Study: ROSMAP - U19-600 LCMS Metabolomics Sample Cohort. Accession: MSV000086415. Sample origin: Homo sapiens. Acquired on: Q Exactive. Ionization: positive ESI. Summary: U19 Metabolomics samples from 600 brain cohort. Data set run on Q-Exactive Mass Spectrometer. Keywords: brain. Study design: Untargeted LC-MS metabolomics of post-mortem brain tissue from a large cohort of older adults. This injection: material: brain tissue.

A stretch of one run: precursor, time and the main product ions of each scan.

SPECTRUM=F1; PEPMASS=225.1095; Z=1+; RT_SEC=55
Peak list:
(225.109 | 1.00);
(90.977 | 0.17);
(153.054 | 0.11);
(184.969 | 0.10);
(91.888 | 0.09);
(156.975 | 0.09);
(165.054 | 0.08);
(203.135 | 0.07);
(148.901 | 0.06);
(121.084 | 0.06);
(93.070 | 0.06);
(120.081 | 0.06);
(187.171 | 0.06);
(214.959 | 0.06);
(203.995 | 0.05);
(79.032 | 0.05);
(67.938 | 0.05)

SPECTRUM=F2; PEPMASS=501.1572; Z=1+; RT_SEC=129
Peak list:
(501.157 | 1.00);
(86.097 | 0.16);
(70.066 | 0.11);
(394.034 | 0.08);
(238.050 | 0.08);
(265.901 | 0.07);
(287.946 | 0.07);
(95.984 | 0.07);
(155.926 | 0.07);
(102.940 | 0.06);
(71.956 | 0.05)

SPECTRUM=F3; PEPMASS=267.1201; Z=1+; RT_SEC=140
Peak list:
(267.120 | 1.00);
(209.117 | 0.05);
(99.044 | 0.03);
(191.106 | 0.03);
(249.147 | 0.03);
(123.081 | 0.03);
(95.049 | 0.02);
(251.176 | 0.02);
(195.098 | 0.02);
(111.081 | 0.02);
(97.065 | 0.02);
(181.978 | 0.02);
(231.138 | 0.02);
(71.904 | 0.02);
(91.887 | 0.02);
(191.095 | 0.01);
(85.065 | 0.01);
(86.097 | 0.01);
(60.011 | 0.01)

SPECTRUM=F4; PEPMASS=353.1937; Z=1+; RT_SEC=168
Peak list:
(353.193 | 1.00);
(137.045 | 0.06);
(95.086 | 0.06);
(139.112 | 0.05);
(317.159 | 0.05);
(293.173 | 0.05);
(308.900 | 0.05);
(81.070 | 0.04);
(120.081 | 0.04);
(58.988 | 0.04);
(134.043 | 0.04);
(133.101 | 0.04);
(280.342 | 0.04);
(98.043 | 0.04);
(55.055 | 0.03);
(57.034 | 0.03);
(70.066 | 0.03)

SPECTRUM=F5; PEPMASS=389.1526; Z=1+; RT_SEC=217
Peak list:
(199.075 | 1.00);
(149.023 | 0.53);
(171.044 | 0.18);
(217.081 | 0.15);
(200.079 | 0.12);
(181.065 | 0.08);
(71.086 | 0.08);
(167.034 | 0.05);
(57.071 | 0.05);
(91.888 | 0.04);
(125.096 | 0.03);
(172.047 | 0.02);
(128.954 | 0.02);
(346.820 | 0.02);
(183.102 | 0.01);
(69.916 | 0.01);
(65.988 | 0.01);
(98.093 | 0.01)

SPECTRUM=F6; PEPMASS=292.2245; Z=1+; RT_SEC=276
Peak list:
(292.224 | 1.00);
(275.200 | 0.11);
(90.977 | 0.09);
(80.948 | 0.08);
(242.893 | 0.07);
(95.086 | 0.07);
(236.243 | 0.06);
(163.112 | 0.06);
(287.323 | 0.06);
(128.097 | 0.05);
(53.916 | 0.05);
(160.138 | 0.05);
(149.898 | 0.05)

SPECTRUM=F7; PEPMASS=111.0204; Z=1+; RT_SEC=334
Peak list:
(87.004 | 1.00);
(88.005 | 0.71);
(89.002 | 0.33);
(97.010 | 0.29);
(98.008 | 0.13);
(77.999 | 0.13);
(96.010 | 0.10);
(72.938 | 0.04);
(70.066 | 0.03);
(90.948 | 0.03);
(69.045 | 0.03);
(56.965 | 0.03);
(79.018 | 0.02);
(60.045 | 0.02);
(83.061 | 0.02);
(108.958 | 0.02);
(93.045 | 0.02);
(79.997 | 0.02);
(78.999 | 0.01);
(90.001 | 0.01);
(55.055 | 0.01);
(93.070 | 0.01);
(57.935 | 0.01)

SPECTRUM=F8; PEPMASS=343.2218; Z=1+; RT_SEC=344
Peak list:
(343.222 | 1.00);
(163.075 | 0.31);
(105.034 | 0.20);
(60.045 | 0.15);
(90.977 | 0.10);
(80.948 | 0.09);
(233.954 | 0.08);
(83.086 | 0.07);
(140.057 | 0.07);
(213.935 | 0.06);
(87.004 | 0.06);
(67.083 | 0.06);
(77.885 | 0.06);
(132.913 | 0.06);
(59.942 | 0.05);
(56.969 | 0.05)

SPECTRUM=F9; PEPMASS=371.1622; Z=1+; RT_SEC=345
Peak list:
(371.162 | 1.00);
(90.977 | 0.44);
(91.058 | 0.10);
(91.887 | 0.05);
(79.981 | 0.04);
(207.151 | 0.04)

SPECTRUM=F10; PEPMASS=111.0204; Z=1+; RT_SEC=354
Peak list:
(87.004 | 1.00);
(88.005 | 0.74);
(97.010 | 0.36);
(89.002 | 0.32);
(98.008 | 0.17);
(77.999 | 0.15);
(96.010 | 0.07);
(72.938 | 0.05);
(78.999 | 0.04);
(90.948 | 0.03);
(70.066 | 0.02);
(91.887 | 0.02);
(69.045 | 0.02);
(56.966 | 0.02);
(106.015 | 0.01);
(57.936 | 0.01);
(100.011 | 0.01);
(91.889 | 0.01);
(83.061 | 0.01);
(60.045 | 0.01)

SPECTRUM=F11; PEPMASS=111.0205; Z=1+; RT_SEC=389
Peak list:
(88.005 | 1.00);
(87.004 | 0.64);
(89.002 | 0.48);
(97.010 | 0.39);
(98.008 | 0.20);
(77.999 | 0.07);
(96.010 | 0.06);
(72.938 | 0.03);
(98.962 | 0.02);
(70.066 | 0.02);
(78.999 | 0.02);
(90.948 | 0.02);
(69.045 | 0.02);
(106.015 | 0.02);
(107.012 | 0.01);
(57.936 | 0.01);
(84.946 | 0.01);
(83.061 | 0.01);
(79.997 | 0.01);
(55.055 | 0.01)

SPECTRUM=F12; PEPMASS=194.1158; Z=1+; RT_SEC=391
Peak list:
(194.117 | 1.00);
(135.044 | 0.36);
(58.066 | 0.16);
(113.964 | 0.15);
(89.060 | 0.14);
(172.977 | 0.13);
(91.887 | 0.12);
(125.964 | 0.12);
(131.951 | 0.11);
(149.060 | 0.10);
(149.962 | 0.09);
(131.975 | 0.08);
(110.863 | 0.07);
(119.951 | 0.07);
(84.938 | 0.06);
(57.939 | 0.06);
(66.965 | 0.05)
